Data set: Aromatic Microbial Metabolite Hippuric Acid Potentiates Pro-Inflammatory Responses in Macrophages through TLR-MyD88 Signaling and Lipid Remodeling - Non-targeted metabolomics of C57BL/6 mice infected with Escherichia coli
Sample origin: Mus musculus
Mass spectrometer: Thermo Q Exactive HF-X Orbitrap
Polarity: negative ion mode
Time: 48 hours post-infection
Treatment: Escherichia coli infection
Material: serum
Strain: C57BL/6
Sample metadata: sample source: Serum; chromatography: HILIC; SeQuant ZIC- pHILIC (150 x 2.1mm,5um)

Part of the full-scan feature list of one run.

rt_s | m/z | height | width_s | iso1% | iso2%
86 | 256.995 | 2.4e5 | 7 | - | -
87 | 846.589 | 3.4e6 | 24 | 55 | 15
87 | 311.223 | 1.9e6 | 10 | 25 | -
87 | 498.290 | 1.5e6 | 10 | 27 | -
87 | 349.239 | 1.1e6 | 7 | - | -
87 | 870.590 | 1.0e6 | 10 | 67 | -
87 | 894.589 | 8.9e5 | 22 | - | -
87 | 451.246 | 6.9e5 | 13 | - | -
87 | 816.542 | 6.5e5 | 9 | - | -
87 | 233.155 | 6.4e5 | 32 | - | -
87 | 756.557 | 6.0e5 | 17 | 56 | -
87 | 346.247 | 5.9e5 | 11 | - | -
87 | 437.257 | 5.0e5 | 9 | - | -
87 | 327.219 | 4.5e5 | 13 | - | -
87 | 305.240 | 4.3e5 | 11 | - | -
87 | 437.268 | 3.6e5 | 6 | - | -
87 | 453.225 | 3.4e5 | 16 | - | -
87 | 279.881 | 3.3e5 | 9 | - | -
87 | 254.050 | 2.9e5 | 9 | - | -
87 | 71.068 | 2.1e5 | 7 | - | -
89 | 175.072 | 1.6e6 | 18 | - | -
89 | 698.489 | 7.8e5 | 10 | - | -
89 | 253.212 | 6.9e5 | 10 | - | -
89 | 687.351 | 6.3e5 | 8 | - | -
89 | 200.129 | 5.8e5 | 8 | - | -
89 | 395.244 | 5.3e5 | 13 | - | -
89 | 165.092 | 4.2e5 | 13 | - | -
89 | 671.468 | 3.7e5 | 24 | - | -
89 | 499.231 | 3.6e5 | 8 | - | -
89 | 892.572 | 3.4e5 | 16 | - | -
89 | 255.255 | 3.2e5 | 9 | - | -
89 | 299.187 | 2.9e5 | 19 | - | -
89 | 279.258 | 2.9e5 | 15 | - | -
89 | 434.239 | 2.4e5 | 6 | - | -
90 | 619.290 | 2.2e6 | 21 | 34 | -
90 | 255.243 | 7.8e5 | 11 | - | -
90 | 697.483 | 7.8e5 | 19 | - | -
90 | 373.045 | 6.7e5 | 10 | - | -
90 | 309.207 | 5.5e5 | 16 | - | -
90 | 369.229 | 2.9e5 | 13 | - | -
90 | 117.019 | 2.6e5 | 20 | - | -
90 | 896.597 | 2.2e5 | 12 | - | -
91 | 363.218 | 1.4e6 | 18 | 37 | -
91 | 361.202 | 1.1e6 | 8 | - | -
91 | 154.100 | 9.9e5 | 6 | - | -
91 | 544.269 | 8.0e5 | 7 | - | -
91 | 425.157 | 6.8e5 | 6 | - | -
91 | 185.118 | 6.4e5 | 20 | - | -
91 | 281.287 | 6.0e5 | 10 | - | -
91 | 279.272 | 5.2e5 | 9 | - | -
91 | 369.167 | 4.8e5 | 17 | - | -
91 | 568.269 | 4.6e5 | 20 | - | -
91 | 287.089 | 4.5e5 | 18 | - | -
91 | 841.545 | 2.9e5 | 13 | - | -
91 | 198.158 | 2.7e5 | 9 | - | -
91 | 345.157 | 2.6e5 | 15 | - | -
91 | 112.052 | 1.8e5 | 10 | - | -
92 | 281.258 | 2.0e6 | 9 | - | -
92 | 159.103 | 9.8e5 | 17 | - | -
92 | 821.577 | 8.6e5 | 25 | - | -
92 | 512.269 | 6.0e5 | 11 | - | -
92 | 317.161 | 3.6e5 | 18 | - | -
92 | 595.290 | 3.4e5 | 8 | - | -
92 | 255.198 | 3.2e5 | 4 | - | -
92 | 171.066 | 3.1e5 | 13 | - | -
92 | 358.187 | 3.1e5 | 9 | - | -
92 | 872.602 | 2.8e5 | 16 | - | -
92 | 290.117 | 2.3e5 | 16 | - | -
93 | 285.207 | 1.5e6 | 18 | - | -
93 | 242.177 | 7.3e5 | 4 | - | -
93 | 397.162 | 6.9e5 | 17 | - | -
93 | 321.044 | 6.1e5 | 19 | - | -
93 | 142.602 | 5.9e5 | 7 | - | -
93 | 229.208 | 4.0e5 | 11 | - | -
95 | 264.132 | 3.1e5 | 18 | - | -
95 | 229.145 | 2.7e5 | 17 | - | -
95 | 255.161 | 2.7e5 | 9 | - | -
95 | 197.118 | 2.2e5 | 9 | - | -
95 | 213.113 | 1.7e5 | 16 | - | -
96 | 227.129 | 3.3e5 | 26 | - | -
96 | 246.905 | 2.8e5 | 18 | - | -
98 | 205.160 | 8.1e5 | 26 | - | -
98 | 298.275 | 3.0e5 | 27 | - | -
98 | 822.579 | 3.0e5 | 12 | - | -
99 | 392.289 | 3.0e5 | 16 | - | -
99 | 251.166 | 2.4e5 | 10 | - | -
99 | 329.234 | 1.6e5 | 10 | - | -
100 | 98.967 | 2.9e5 | 36 | - | -
100 | 467.240 | 2.6e5 | 10 | - | -
100 | 213.077 | 2.4e5 | 22 | - | -
100 | 143.035 | 1.8e5 | 6 | - | -
101 | 138.020 | 2.8e6 | 21 | - | -
101 | 269.140 | 3.0e5 | 31 | - | -
101 | 273.135 | 2.3e5 | 12 | - | -
101 | 372.349 | 1.9e5 | 11 | - | -
102 | 193.087 | 6.4e5 | 19 | - | -
102 | 100.986 | 2.3e5 | 20 | - | -
102 | 761.546 | 2.0e5 | 9 | - | -
102 | 271.119 | 2.0e5 | 18 | - | -
102 | 401.218 | 1.8e5 | 18 | - | -
102 | 545.272 | 1.8e5 | 6 | - | -
102 | 299.150 | 1.7e5 | 4 | - | -
103 | 142.100 | 2.6e6 | 18 | - | -
103 | 153.019 | 3.8e5 | 19 | - | -
103 | 153.092 | 2.4e5 | 25 | - | -
103 | 329.161 | 2.1e5 | 12 | - | -
103 | 227.093 | 1.7e5 | 21 | - | -
104 | 155.071 | 7.7e5 | 24 | - | -
104 | 173.995 | 6.7e5 | 20 | - | -
104 | 169.087 | 3.8e5 | 32 | - | -
104 | 616.472 | 3.7e5 | 16 | - | -
104 | 155.035 | 2.2e5 | 12 | - | -
105 | 182.046 | 1.8e6 | 17 | - | -
105 | 763.563 | 8.3e5 | 22 | 48 | -
105 | 99.045 | 8.1e5 | 28 | - | -
105 | 171.103 | 7.2e5 | 32 | - | -
105 | 385.162 | 5.2e5 | 17 | - | -
105 | 502.295 | 4.6e5 | 17 | - | -
105 | 197.049 | 4.3e5 | 9 | - | -
105 | 331.192 | 3.7e5 | 20 | - | -
105 | 431.211 | 3.6e5 | 22 | - | -
105 | 241.108 | 3.5e5 | 24 | - | -
105 | 526.295 | 3.1e5 | 20 | - | -
105 | 356.354 | 2.6e5 | 19 | - | -
105 | 137.023 | 2.4e5 | 15 | - | -
105 | 97.066 | 2.3e5 | 15 | - | -
105 | 244.909 | 2.1e5 | 16 | - | -
105 | 598.316 | 2.0e5 | 17 | - | -
105 | 387.167 | 1.6e5 | 8 | - | -
106 | 115.076 | 3.3e6 | 27 | 8 | 34
106 | 480.310 | 2.2e6 | 15 | 28 | -
106 | 478.294 | 2.0e6 | 12 | 30 | -
106 | 566.326 | 1.8e6 | 18 | 40 | -
106 | 507.252 | 1.3e6 | 18 | - | -
106 | 141.092 | 1.2e6 | 16 | - | -
106 | 391.286 | 1.0e6 | 18 | - | -
106 | 508.260 | 8.5e5 | 18 | 36 | -
106 | 523.361 | 7.8e5 | 17 | - | -
106 | 283.192 | 6.7e5 | 17 | - | -
106 | 185.082 | 5.4e5 | 25 | - | -
106 | 113.061 | 4.9e5 | 29 | - | -
106 | 543.329 | 4.8e5 | 16 | - | -
106 | 87.009 | 3.2e5 | 22 | - | -
106 | 497.285 | 3.0e5 | 12 | - | -
106 | 599.321 | 2.2e5 | 12 | - | -
106 | 195.103 | 2.2e5 | 10 | - | -
106 | 564.310 | 1.7e5 | 12 | - | -
108 | 498.263 | 1.2e6 | 16 | 34 | -
108 | 345.207 | 1.1e6 | 17 | - | -
108 | 458.240 | 8.9e5 | 16 | - | -
108 | 570.342 | 5.9e5 | 17 | - | -
108 | 238.128 | 5.3e5 | 21 | - | -
108 | 521.345 | 5.2e5 | 16 | - | -
108 | 174.987 | 4.8e5 | 16 | - | -
108 | 199.098 | 3.9e5 | 18 | - | -
108 | 447.289 | 3.7e5 | 16 | - | -
108 | 215.093 | 3.1e5 | 28 | - | -
108 | 494.266 | 3.1e5 | 17 | - | -
108 | 307.167 | 2.8e5 | 24 | - | -
108 | 162.023 | 2.7e5 | 7 | - | -
108 | 508.341 | 2.6e5 | 13 | - | -
108 | 146.091 | 2.4e5 | 12 | - | -
108 | 203.093 | 2.1e5 | 15 | - | -
108 | 149.061 | 1.9e5 | 12 | - | -
108 | 385.187 | 1.7e5 | 10 | - | -
109 | 492.310 | 1.9e6 | 16 | 31 | -
109 | 152.996 | 1.4e6 | 15 | - | -
109 | 483.252 | 1.4e6 | 18 | 49 | -
109 | 300.182 | 1.3e6 | 12 | 15 | -
109 | 214.109 | 7.1e5 | 13 | - | -
109 | 536.279 | 4.4e5 | 11 | - | -
109 | 423.252 | 4.3e5 | 15 | - | -
109 | 504.310 | 3.0e5 | 17 | - | -
109 | 137.001 | 2.7e5 | 10 | - | -
109 | 486.344 | 2.4e5 | 9 | - | -
109 | 791.594 | 2.1e5 | 16 | - | -
109 | 544.342 | 2.1e5 | 16 | - | -
110 | 452.279 | 2.2e6 | 13 | 24 | -
110 | 159.066 | 9.3e5 | 22 | - | -
110 | 490.295 | 8.3e5 | 15 | 33 | -
110 | 568.363 | 2.5e5 | 12 | - | -
110 | 181.027 | 2.3e5 | 8 | - | -
110 | 69.816 | 1.7e5 | 10 | - | -
111 | 457.237 | 3.5e6 | 16 | - | -
111 | 522.357 | 3.0e6 | 17 | - | -
111 | 488.279 | 2.3e6 | 15 | 29 | -
111 | 78.959 | 2.2e6 | 9 | - | -
111 | 461.269 | 1.7e6 | 15 | 22 | -
111 | 542.326 | 1.3e6 | 17 | - | -
111 | 606.344 | 1.2e6 | 17 | 45 | -
111 | 188.986 | 1.2e6 | 10 | - | -
111 | 496.281 | 1.0e6 | 16 | - | -
111 | 419.257 | 8.1e5 | 15 | - | -
111 | 455.221 | 7.3e5 | 13 | 25 | -
111 | 137.024 | 5.4e5 | 7 | - | -
111 | 157.087 | 5.2e5 | 38 | - | -
111 | 550.316 | 4.9e5 | 15 | - | -
111 | 377.270 | 4.5e5 | 16 | - | -
111 | 474.263 | 4.3e5 | 10 | - | -
111 | 165.019 | 3.6e5 | 48 | - | -
